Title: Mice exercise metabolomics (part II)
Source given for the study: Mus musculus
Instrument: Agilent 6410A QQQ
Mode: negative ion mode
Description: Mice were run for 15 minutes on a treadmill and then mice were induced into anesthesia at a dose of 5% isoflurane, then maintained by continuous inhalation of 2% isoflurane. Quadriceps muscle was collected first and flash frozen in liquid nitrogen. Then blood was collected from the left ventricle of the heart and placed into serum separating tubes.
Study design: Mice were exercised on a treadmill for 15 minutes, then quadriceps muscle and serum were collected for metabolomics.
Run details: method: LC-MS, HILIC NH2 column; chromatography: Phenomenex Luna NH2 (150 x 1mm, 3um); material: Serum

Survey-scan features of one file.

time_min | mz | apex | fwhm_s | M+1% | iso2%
2.53 | 764.530 | 2.1e4 | 5 | 49 | -
2.53 | 775.551 | 1.5e4 | 5 | - | -
2.53 | 772.529 | 1.5e4 | 5 | 54 | -
2.53 | 526.315 | 1.1e4 | 5 | 32 | -
2.53 | 1025.635 | 1.0e4 | 6 | 48 | 44
2.55 | 722.514 | 3.5e4 | 6 | 45 | -
2.55 | 742.539 | 2.9e4 | 7 | 46 | 24
2.55 | 724.527 | 1.8e4 | 6 | 38 | -
2.55 | 726.545 | 1.5e4 | 6 | - | -
2.56 | 738.515 | 1.8e4 | 6 | 52 | -
2.56 | 740.525 | 1.6e4 | 8 | 46 | -
2.56 | 714.509 | 1.2e4 | 6 | 46 | -
2.56 | 698.515 | 7.5e3 | 6 | 49 | -
2.70 | 580.348 | 2.0e4 | 16 | - | -
2.71 | 498.930 | 4.5e4 | 5 | 9 | 6
2.71 | 112.052 | 1.9e4 | 27 | - | -
2.75 | 509.333 | 9.6e3 | 6 | 39 | -
2.76 | 489.277 | 7.4e3 | 7 | 34 | -
2.80 | 398.936 | 1.3e4 | 5 | 11 | -
2.80 | 818.567 | 9.6e3 | 19 | 47 | 58
2.81 | 792.547 | 2.0e4 | 8 | 48 | 39
2.81 | 790.540 | 1.5e4 | 7 | 50 | -
2.83 | 808.549 | 9.6e3 | 8 | 45 | 24
2.85 | 464.314 | 2.4e4 | 8 | - | -
2.85 | 764.528 | 1.1e4 | 8 | 54 | -
2.85 | 784.550 | 7.0e3 | 7 | 48 | 23
2.88 | 462.299 | 1.4e4 | 9 | 32 | -
2.88 | 473.282 | 8.4e3 | 6 | 33 | -
2.90 | 480.310 | 1.1e5 | 9 | 25 | 5
2.90 | 526.294 | 1.4e4 | 9 | 30 | -
2.90 | 493.335 | 1.2e4 | 7 | 40 | 17
2.91 | 524.278 | 4.5e4 | 9 | 30 | -
2.93 | 465.305 | 1.7e5 | 6 | 31 | 10
2.93 | 421.227 | 1.1e5 | 6 | 24 | 8
2.93 | 436.283 | 2.1e4 | 9 | 29 | -
2.95 | 478.293 | 9.6e4 | 9 | 30 | -
2.95 | 500.278 | 9.4e4 | 9 | 26 | 15
2.96 | 773.535 | 6.8e3 | 7 | - | -
2.98 | 747.519 | 7.0e3 | 7 | - | -
3.00 | 476.279 | 1.8e5 | 10 | 25 | -
3.00 | 452.278 | 7.9e4 | 10 | 23 | 4
3.01 | 243.063 | 1.1e4 | 37 | - | -
3.01 | 368.974 | 8.0e3 | 6 | - | -
3.03 | 293.179 | 2.3e4 | 6 | 16 | -
3.03 | 366.901 | 9.0e3 | 6 | 16 | 93
3.05 | 395.389 | 1.3e4 | 7 | 29 | -
3.06 | 778.516 | 1.6e4 | 7 | 48 | -
3.06 | 309.173 | 7.4e3 | 6 | 22 | -
3.08 | 279.039 | 2.6e4 | 34 | 13 | 36
3.10 | 163.061 | 2.1e4 | 56 | - | -
3.10 | 381.373 | 1.4e4 | 7 | 28 | -
3.10 | 339.200 | 1.1e4 | 7 | 26 | 10
3.10 | 393.374 | 8.7e3 | 7 | 31 | -
3.11 | 367.358 | 2.8e4 | 7 | 26 | 6
3.11 | 439.379 | 6.8e3 | 8 | 29 | -
3.13 | 265.148 | 4.2e4 | 7 | 16 | 7
3.13 | 391.357 | 7.0e3 | 8 | 31 | -
3.15 | 207.070 | 1.0e4 | 69 | - | -
3.16 | 325.184 | 6.7e4 | 7 | 19 | 8
3.16 | 479.288 | 1.9e4 | 6 | - | -
3.16 | 794.518 | 1.8e4 | 8 | 50 | 26
3.18 | 365.342 | 2.4e4 | 8 | 27 | -
3.18 | 353.342 | 1.7e4 | 7 | 30 | -
3.18 | 355.287 | 8.5e3 | 7 | 21 | -
3.20 | 223.083 | 1.5e4 | 51 | - | -
3.21 | 339.327 | 2.6e4 | 7 | 24 | 3
3.23 | 311.169 | 7.8e4 | 8 | 20 | 6
3.23 | 240.979 | 4.0e4 | 6 | 8 | 5
3.26 | 337.311 | 1.7e4 | 8 | 23 | -
3.26 | 555.462 | 1.6e4 | 8 | 35 | 10
3.26 | 591.440 | 6.8e3 | 9 | 43 | 36
3.28 | 175.043 | 1.2e4 | 67 | 14 | 7
3.30 | 411.383 | 1.7e4 | 8 | 32 | -
3.31 | 215.033 | 1.7e5 | 47 | 8 | 34
3.31 | 367.106 | 6.7e4 | 21 | 16 | -
3.31 | 244.908 | 3.2e4 | 6 | 10 | 96
3.31 | 297.153 | 2.2e4 | 8 | 16 | 7
3.31 | 366.109 | 1.6e4 | 21 | - | -
3.31 | 59.015 | 1.2e4 | 54 | - | -
3.31 | 248.903 | 1.0e4 | 6 | - | -
3.31 | 421.367 | 6.8e3 | 11 | 32 | -
3.33 | 311.295 | 5.0e4 | 8 | 23 | 3
3.33 | 386.237 | 7.8e3 | 9 | 29 | -
3.35 | 259.029 | 8.7e3 | 8 | 13 | -
3.35 | 409.368 | 7.4e3 | 12 | 35 | -
3.35 | 248.972 | 7.1e3 | 46 | - | -
3.40 | 309.280 | 1.0e5 | 9 | 22 | -
3.40 | 229.054 | 7.1e4 | 8 | 13 | 7
3.40 | 909.551 | 2.0e4 | 9 | 52 | -
3.40 | 297.278 | 1.3e4 | 8 | 22 | -
3.41 | 331.264 | 6.3e4 | 8 | 24 | -
3.41 | 911.565 | 1.8e4 | 9 | 52 | -
3.43 | 299.260 | 1.3e4 | 9 | 26 | -
3.43 | 427.216 | 1.0e4 | 10 | 27 | 13
3.43 | 113.025 | 8.9e3 | 49 | - | -
3.43 | 437.054 | 7.4e3 | 9 | 23 | -
3.43 | 363.212 | 7.2e3 | 5 | - | -
3.45 | 327.234 | 3.3e5 | 8 | 22 | -
3.45 | 329.248 | 1.2e5 | 9 | 24 | -
3.45 | 395.190 | 1.5e4 | 10 | 23 | -
3.45 | 441.394 | 9.1e3 | 10 | 27 | -
3.45 | 447.333 | 6.7e3 | 6 | - | -
3.46 | 283.264 | 2.5e6 | 10 | 19 | 2
3.46 | 885.552 | 5.6e5 | 12 | 50 | 25
3.46 | 307.264 | 8.4e4 | 9 | 21 | -
3.46 | 295.264 | 2.6e4 | 9 | 22 | -
3.46 | 463.327 | 2.5e4 | 11 | 24 | -
3.46 | 379.251 | 9.2e3 | 11 | 31 | -
3.51 | 305.248 | 1.4e5 | 11 | 21 | -
3.51 | 883.534 | 4.2e4 | 12 | 54 | -
3.53 | 445.318 | 7.0e3 | 11 | 36 | -
3.55 | 303.234 | 6.9e5 | 10 | 21 | -
3.55 | 339.209 | 8.1e3 | 12 | 27 | -
3.55 | 881.519 | 7.0e3 | 12 | 59 | -
3.56 | 483.297 | 1.2e4 | 11 | 31 | 25
3.58 | 281.249 | 7.6e6 | 9 | 20 | -
3.58 | 861.551 | 2.1e5 | 10 | 47 | -
3.58 | 461.312 | 9.3e4 | 10 | 27 | -
3.58 | 857.520 | 7.9e4 | 9 | 50 | -
3.58 | 377.236 | 2.5e4 | 10 | 26 | -
3.58 | 317.225 | 1.8e4 | 10 | 23 | 36
3.58 | 203.002 | 1.0e4 | 7 | - | -
3.60 | 269.249 | 1.1e5 | 10 | 19 | -
3.60 | 859.534 | 6.3e4 | 10 | 45 | -
3.61 | 301.217 | 7.6e4 | 9 | 22 | -
3.61 | 243.035 | 7.1e3 | 8 | 21 | -
3.63 | 213.022 | 2.9e4 | 8 | 11 | -
3.65 | 835.534 | 8.6e4 | 9 | 43 | 14
3.66 | 279.232 | 6.0e6 | 6 | 20 | -
3.66 | 367.159 | 6.6e5 | 6 | 21 | -
3.66 | 833.519 | 1.0e5 | 8 | 45 | -
3.66 | 459.295 | 8.4e4 | 8 | 27 | -
3.66 | 271.229 | 3.0e4 | 5 | 20 | -
3.66 | 310.151 | 2.6e4 | 13 | - | -
3.66 | 375.221 | 1.6e4 | 6 | 28 | -
3.66 | 131.091 | 1.5e4 | 13 | 11 | -
3.68 | 901.546 | 1.5e4 | 10 | 53 | 27
3.68 | 268.236 | 1.1e4 | 5 | - | -
3.70 | 369.171 | 4.5e5 | 8 | 20 | 7
3.70 | 435.293 | 6.5e4 | 8 | 25 | 6
3.70 | 605.404 | 2.4e4 | 8 | 40 | 22
3.70 | 352.222 | 7.2e3 | 8 | - | -
3.71 | 591.387 | 2.9e4 | 7 | 37 | 10
3.71 | 807.502 | 1.5e4 | 8 | 50 | -
3.71 | 809.516 | 7.6e3 | 8 | 44 | 13
3.73 | 278.216 | 1.4e5 | 5 | - | -
3.73 | 199.002 | 6.4e4 | 4 | 8 | -
3.73 | 89.021 | 1.8e4 | 5 | - | -
3.73 | 119.036 | 1.7e4 | 42 | - | -
3.73 | 457.277 | 1.2e4 | 7 | 30 | -
3.75 | 265.211 | 6.6e3 | 6 | 26 | -
3.76 | 303.229 | 5.3e4 | 5 | - | -
3.76 | 297.239 | 2.2e4 | 5 | - | -
3.76 | 131.086 | 2.0e4 | 5 | - | -
3.76 | 433.277 | 2.0e4 | 6 | 24 | -
3.76 | 327.231 | 1.6e4 | 12 | 22 | -
3.76 | 305.243 | 1.2e4 | 5 | - | -
3.76 | 59.011 | 8.8e3 | 5 | - | -
3.76 | 216.031 | 8.3e3 | 5 | - | -
3.76 | 329.244 | 6.9e3 | 5 | - | -
3.78 | 577.373 | 1.2e4 | 8 | 46 | -
3.80 | 251.201 | 3.5e4 | 5 | - | -
3.80 | 249.185 | 1.3e4 | 7 | 18 | -
3.80 | 295.229 | 1.3e4 | 11 | - | -
3.81 | 239.200 | 8.9e3 | 7 | - | -
3.83 | 187.007 | 1.8e6 | 7 | 8 | 5
3.83 | 343.228 | 1.1e4 | 12 | 25 | -
3.83 | 304.236 | 1.0e4 | 14 | - | -
3.85 | 397.003 | 6.9e3 | 7 | 19 | -
3.86 | 227.202 | 9.4e5 | 7 | 14 | 1
3.86 | 179.056 | 5.3e4 | 26 | 8 | -
3.86 | 407.265 | 1.1e4 | 9 | 24 | -
3.88 | 397.205 | 7.3e4 | 8 | 23 | -
3.88 | 59.015 | 9.6e3 | 35 | - | -
3.90 | 399.218 | 2.0e4 | 8 | 24 | 9
3.90 | 239.129 | 1.5e4 | 8 | 16 | -
3.90 | 293.212 | 6.9e3 | 13 | 19 | -
3.91 | 310.149 | 4.4e4 | 31 | 15 | 4
3.93 | 245.049 | 1.0e5 | 7 | 11 | -
3.95 | 203.002 | 5.5e4 | 10 | 9 | 6
3.95 | 123.045 | 7.0e3 | 8 | 9 | -
3.96 | 130.088 | 3.0e5 | 29 | 7 | 1
3.96 | 225.186 | 9.8e4 | 9 | 16 | -
3.96 | 319.228 | 4.6e4 | 10 | 24 | -
3.96 | 269.243 | 1.1e4 | 10 | - | -
3.96 | 551.358 | 7.3e3 | 8 | 29 | 11
3.98 | 172.992 | 3.8e5 | 8 | 7 | 5
4.00 | 213.186 | 1.1e4 | 10 | 17 | -
4.01 | 223.170 | 2.1e4 | 10 | 14 | -
4.01 | 277.144 | 2.0e4 | 8 | 20 | -
4.05 | 299.258 | 1.1e4 | 14 | 24 | -
4.05 | 317.215 | 6.7e3 | 10 | 21 | -
4.10 | 215.033 | 1.6e5 | 40 | 7 | 34
4.10 | 89.025 | 2.0e4 | 31 | - | -
4.11 | 367.107 | 3.7e4 | 8 | - | -
4.11 | 371.188 | 2.0e4 | 10 | 21 | 9
4.11 | 113.025 | 1.1e4 | 33 | - | -
4.11 | 237.150 | 8.8e3 | 10 | 24 | -
4.13 | 297.244 | 1.3e4 | 20 | 22 | -
4.13 | 366.109 | 8.9e3 | 24 | - | -
